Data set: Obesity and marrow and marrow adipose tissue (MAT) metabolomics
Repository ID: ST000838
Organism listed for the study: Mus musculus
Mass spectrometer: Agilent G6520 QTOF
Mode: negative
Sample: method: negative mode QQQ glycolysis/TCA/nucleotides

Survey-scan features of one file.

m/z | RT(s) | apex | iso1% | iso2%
331.104 | 728 | 6.5e2 | - | -
341.033 | 728 | 6.3e2 | - | -
290.908 | 728 | 5.8e2 | - | -
94.925 | 729 | 4.4e2 | - | -
276.050 | 730 | 6.3e2 | - | -
272.885 | 730 | 5.4e2 | - | -
195.034 | 730 | 4.3e2 | - | -
444.239 | 731 | 6.9e2 | - | -
293.892 | 732 | 5.5e2 | - | -
172.842 | 732 | 5.3e2 | - | -
212.930 | 732 | 4.0e2 | - | -
442.871 | 732 | 4.0e2 | - | -
543.294 | 732 | 4.0e2 | - | -
472.250 | 733 | 6.8e2 | - | -
250.977 | 733 | 5.6e2 | - | -
637.338 | 733 | 3.9e2 | - | -
248.044 | 734 | 8.1e2 | - | -
530.306 | 734 | 4.4e2 | - | -
116.071 | 735 | 7.8e2 | - | -
317.092 | 735 | 7.4e2 | - | -
486.249 | 735 | 7.2e2 | - | -
365.891 | 735 | 5.3e2 | - | -
289.907 | 736 | 8.5e2 | - | -
367.066 | 736 | 6.8e2 | - | -
347.088 | 737 | 8.0e2 | - | -
294.889 | 737 | 4.5e2 | - | -
621.320 | 737 | 3.9e2 | - | -
331.101 | 738 | 6.0e2 | - | -
352.858 | 738 | 4.6e2 | - | -
209.937 | 739 | 7.3e2 | - | -
505.277 | 739 | 5.6e2 | - | -
335.903 | 739 | 4.0e2 | - | -
463.262 | 740 | 6.9e2 | - | -
276.051 | 741 | 8.0e2 | - | -
543.278 | 741 | 4.1e2 | - | -
108.901 | 741 | 4.0e2 | - | -
195.036 | 742 | 3.8e2 | - | -
241.217 | 742 | 3.8e2 | - | -
517.277 | 743 | 6.4e2 | - | -
473.269 | 743 | 5.2e2 | - | -
130.088 | 743 | 5.1e2 | - | -
502.263 | 743 | 4.4e2 | - | -
544.304 | 743 | 4.1e2 | - | -
253.216 | 744 | 7.9e2 | - | -
389.124 | 744 | 6.1e2 | - | -
471.258 | 744 | 4.9e2 | - | -
282.251 | 745 | 3.9e2 | - | -
527.283 | 746 | 6.2e2 | - | -
486.255 | 747 | 6.8e2 | - | -
516.274 | 747 | 4.7e2 | - | -
348.876 | 748 | 6.7e2 | - | -
241.218 | 750 | 4.0e2 | - | -
458.221 | 750 | 3.9e2 | - | -
347.086 | 751 | 6.8e2 | - | -
290.908 | 751 | 6.2e2 | - | -
311.902 | 751 | 5.9e2 | - | -
360.143 | 751 | 4.1e2 | - | -
396.864 | 752 | 6.6e2 | - | -
442.869 | 752 | 4.0e2 | - | -
635.356 | 753 | 4.2e2 | - | -
290.904 | 754 | 6.3e2 | - | -
727.360 | 754 | 4.6e2 | - | -
511.277 | 754 | 4.1e2 | - | -
289.912 | 755 | 8.1e2 | - | -
663.348 | 756 | 4.5e2 | - | -
212.929 | 757 | 5.7e2 | - | -
288.067 | 758 | 7.4e2 | - | -
250.982 | 758 | 6.9e2 | - | -
325.183 | 758 | 6.9e2 | - | -
198.953 | 758 | 6.1e2 | - | -
585.343 | 758 | 5.3e2 | - | -
517.276 | 759 | 6.3e2 | - | -
253.019 | 759 | 6.2e2 | - | -
257.930 | 759 | 4.9e2 | - | -
531.284 | 759 | 4.1e2 | - | -
316.062 | 760 | 6.2e2 | - | -
331.105 | 760 | 5.9e2 | - | -
474.245 | 760 | 4.4e2 | - | -
155.864 | 761 | 3.9e2 | - | -
463.267 | 762 | 6.0e2 | - | -
317.097 | 763 | 6.4e2 | - | -
168.990 | 763 | 5.9e2 | - | -
261.056 | 763 | 5.8e2 | - | -
293.890 | 763 | 4.7e2 | - | -
515.279 | 764 | 8.5e2 | - | -
352.858 | 764 | 5.8e2 | - | -
347.090 | 765 | 6.8e2 | - | -
396.868 | 765 | 5.9e2 | - | -
471.943 | 765 | 4.9e2 | - | -
304.065 | 765 | 4.7e2 | - | -
250.980 | 766 | 6.7e2 | - | -
431.175 | 766 | 4.5e2 | - | -
248.044 | 767 | 6.9e2 | - | -
502.257 | 767 | 6.1e2 | - | -
329.094 | 767 | 6.1e2 | - | -
527.281 | 767 | 4.9e2 | - | -
458.228 | 767 | 4.0e2 | - | -
661.378 | 767 | 3.9e2 | - | -
341.033 | 768 | 7.6e2 | - | -
444.241 | 769 | 8.0e2 | - | -
396.863 | 769 | 7.2e2 | - | -
272.888 | 769 | 7.2e2 | - | -
198.953 | 770 | 6.4e2 | - | -
257.932 | 770 | 4.6e2 | - | -
486.252 | 771 | 8.0e2 | - | -
462.273 | 771 | 5.8e2 | - | -
513.301 | 772 | 7.8e2 | - | -
176.045 | 772 | 6.7e2 | - | -
153.868 | 772 | 6.0e2 | - | -
433.291 | 774 | 4.2e2 | - | -
458.223 | 774 | 3.8e2 | - | -
471.264 | 776 | 4.4e2 | - | -
250.982 | 778 | 7.1e2 | - | -
326.024 | 778 | 6.1e2 | - | -
663.349 | 778 | 5.5e2 | - | -
504.289 | 778 | 4.4e2 | - | -
367.885 | 778 | 3.9e2 | - | -
404.996 | 778 | 3.7e2 | - | -
304.059 | 779 | 3.8e2 | - | -
529.290 | 780 | 8.9e2 | - | -
396.868 | 780 | 6.5e2 | - | -
276.049 | 780 | 5.8e2 | - | -
316.066 | 781 | 6.8e2 | - | -
474.239 | 781 | 5.2e2 | - | -
155.866 | 781 | 4.4e2 | - | -
130.088 | 781 | 4.0e2 | - | -
729.363 | 781 | 4.0e2 | - | -
500.254 | 781 | 3.9e2 | - | -
270.900 | 782 | 8.2e2 | - | -
253.217 | 782 | 6.1e2 | - | -
172.843 | 782 | 5.7e2 | - | -
119.035 | 782 | 5.6e2 | - | -
502.254 | 782 | 5.4e2 | - | -
337.898 | 782 | 4.1e2 | - | -
325.180 | 782 | 3.9e2 | - | -
198.956 | 783 | 6.9e2 | - | -
352.861 | 783 | 5.3e2 | - | -
504.277 | 784 | 6.3e2 | - | -
112.051 | 784 | 4.7e2 | - | -
235.923 | 785 | 5.1e2 | - | -
269.247 | 785 | 4.9e2 | - | -
488.278 | 786 | 8.6e2 | - | -
174.958 | 786 | 7.6e2 | - | -
294.889 | 786 | 5.9e2 | - | -
326.020 | 786 | 5.6e2 | - | -
329.095 | 787 | 7.0e2 | - | -
671.338 | 787 | 4.1e2 | - | -
347.090 | 789 | 6.3e2 | - | -
415.181 | 789 | 5.5e2 | - | -
293.890 | 789 | 4.8e2 | - | -
513.291 | 790 | 7.8e2 | - | -
505.278 | 790 | 5.6e2 | - | -
314.908 | 790 | 5.1e2 | - | -
462.272 | 790 | 4.9e2 | - | -
543.293 | 790 | 4.0e2 | - | -
365.890 | 791 | 6.2e2 | - | -
227.202 | 791 | 5.1e2 | - | -
331.101 | 792 | 5.3e2 | - | -
119.036 | 792 | 4.8e2 | - | -
317.096 | 792 | 4.5e2 | - | -
445.228 | 792 | 4.4e2 | - | -
697.347 | 792 | 4.2e2 | - | -
132.868 | 792 | 3.7e2 | - | -
272.884 | 793 | 5.8e2 | - | -
290.910 | 794 | 6.4e2 | - | -
304.061 | 794 | 4.7e2 | - | -
168.990 | 794 | 3.8e2 | - | -
458.230 | 795 | 3.7e2 | - | -
472.249 | 797 | 8.8e2 | - | -
402.996 | 797 | 8.4e2 | - | -
517.281 | 797 | 6.0e2 | - | -
446.230 | 797 | 4.6e2 | - | -
212.932 | 797 | 4.5e2 | - | -
472.255 | 798 | 7.7e2 | - | -
530.314 | 798 | 5.7e2 | - | -
663.344 | 799 | 5.4e2 | - | -
471.944 | 799 | 4.3e2 | - | -
257.932 | 800 | 5.0e2 | - | -
110.899 | 800 | 4.0e2 | - | -
463.270 | 801 | 7.0e2 | - | -
329.090 | 801 | 6.0e2 | - | -
419.215 | 801 | 4.6e2 | - | -
306.074 | 802 | 6.1e2 | - | -
504.288 | 803 | 4.3e2 | - | -
241.216 | 803 | 4.2e2 | - | -
415.182 | 803 | 4.1e2 | - | -
396.864 | 804 | 7.6e2 | - | -
173.958 | 805 | 7.1e2 | - | -
272.887 | 805 | 6.7e2 | - | -
531.290 | 805 | 5.8e2 | - | -
198.953 | 805 | 5.4e2 | - | -
130.087 | 805 | 4.5e2 | - | -
168.991 | 805 | 3.9e2 | - | -
290.905 | 806 | 6.1e2 | - | -
248.045 | 806 | 5.7e2 | - | -
502.261 | 806 | 4.7e2 | - | -
727.363 | 806 | 4.6e2 | - | -
316.065 | 807 | 6.5e2 | - | -
635.357 | 808 | 7.3e2 | - | -
59.015 | 808 | 6.0e2 | - | -
